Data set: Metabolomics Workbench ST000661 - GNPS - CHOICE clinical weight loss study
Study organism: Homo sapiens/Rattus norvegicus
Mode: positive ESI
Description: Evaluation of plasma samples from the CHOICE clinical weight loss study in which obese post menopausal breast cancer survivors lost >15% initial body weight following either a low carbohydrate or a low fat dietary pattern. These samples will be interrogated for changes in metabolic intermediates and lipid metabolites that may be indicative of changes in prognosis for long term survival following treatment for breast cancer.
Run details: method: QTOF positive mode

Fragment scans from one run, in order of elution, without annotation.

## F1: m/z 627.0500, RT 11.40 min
627.0569,"1903"
609.0471,"4350"
584.9474,"232"
540.8813,"416"
450.9798,"1084"
433.0280,"7641"
393.0347,"4216"
353.0395,"240"
348.8711,"322"
238.9993,"9999"
217.0185,"1599"

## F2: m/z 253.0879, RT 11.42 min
253.0884,"726"
195.0360,"9999"
152.9894,"280"
134.9791,"619"
116.9685,"7529"
114.9532,"312"
88.9381,"246"
59.0643,"4196"

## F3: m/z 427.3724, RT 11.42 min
427.3735,"2488"
409.3276,"2434"
385.9759,"1576"
315.2462,"712"
233.1350,"3674"
233.0969,"7143"
233.0126,"2448"
232.9898,"9999"
217.0278,"2954"
217.0155,"8861"
203.1195,"3430"
201.0430,"1138"
185.1188,"9096"
139.1104,"473"
116.9682,"1157"
59.0726,"1542"

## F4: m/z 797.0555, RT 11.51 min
797.0558,"5659"
603.0273,"9999"
518.9258,"224"
500.9251,"383"
427.0114,"1280"
411.0437,"504"
409.0319,"273"
340.9007,"215"
324.9020,"262"
217.0190,"290"

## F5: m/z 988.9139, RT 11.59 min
988.9243,"9999"
971.9098,"57"
717.6736,"283"
715.6603,"816"
703.6645,"59"
691.6577,"978"
689.6439,"1778"
687.6265,"644"
605.5506,"81"
603.5317,"1400"
589.5195,"52"
577.5179,"252"
575.5029,"501"

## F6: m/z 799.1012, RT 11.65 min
799.1022,"1424"
781.0841,"230"
605.0741,"3091"
587.0588,"637"
411.0462,"9999"
393.0365,"224"
217.0179,"5141"

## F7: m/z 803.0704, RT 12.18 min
803.0710,"3601"
609.0453,"3923"
393.0361,"9999"
217.0177,"359"

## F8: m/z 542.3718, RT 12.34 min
542.3716,"7616"
525.3425,"1071"
524.3632,"856"
507.3364,"9999"
495.3024,"1664"
477.2839,"1633"
253.0368,"1561"
235.0316,"1289"
225.0058,"4555"
196.9727,"721"

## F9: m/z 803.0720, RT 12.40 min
803.0704,"3547"
609.0451,"3925"
393.0357,"9999"
217.0173,"345"

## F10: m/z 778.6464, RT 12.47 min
778.6562,"7133"
761.6282,"1068"
743.6189,"9999"
731.5781,"249"
725.6065,"658"
713.5654,"332"
595.4702,"202"
491.3428,"368"
473.3284,"2895"
461.2943,"574"
237.0429,"369"
221.0471,"2295"
209.0113,"213"
193.0155,"410"

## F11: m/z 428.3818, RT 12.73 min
368.0237,"1090"
343.2232,"526"
323.9750,"1790"
307.9749,"3989"
239.0021,"1318"
234.1215,"9999"
234.0752,"1304"
233.9968,"1955"
233.0178,"868"
232.9883,"6506"
218.0188,"1258"
217.0175,"9629"
190.1327,"1568"
186.1199,"2908"
185.1149,"773"
151.0463,"1397"
139.1113,"670"
59.0649,"437"

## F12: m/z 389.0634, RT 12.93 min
389.0651,"1489"
371.0537,"3130"
329.0069,"231"
195.0358,"9999"
152.9882,"231"
134.9785,"462"
116.9685,"2976"

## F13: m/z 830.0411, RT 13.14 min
830.0438,"525"
812.0330,"4311"
636.0143,"957"
618.0040,"9999"
575.9517,"237"
515.9059,"229"
441.9862,"2409"

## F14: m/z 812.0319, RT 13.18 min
812.0341,"3093"
618.0046,"9999"
515.8930,"244"
441.9863,"1214"
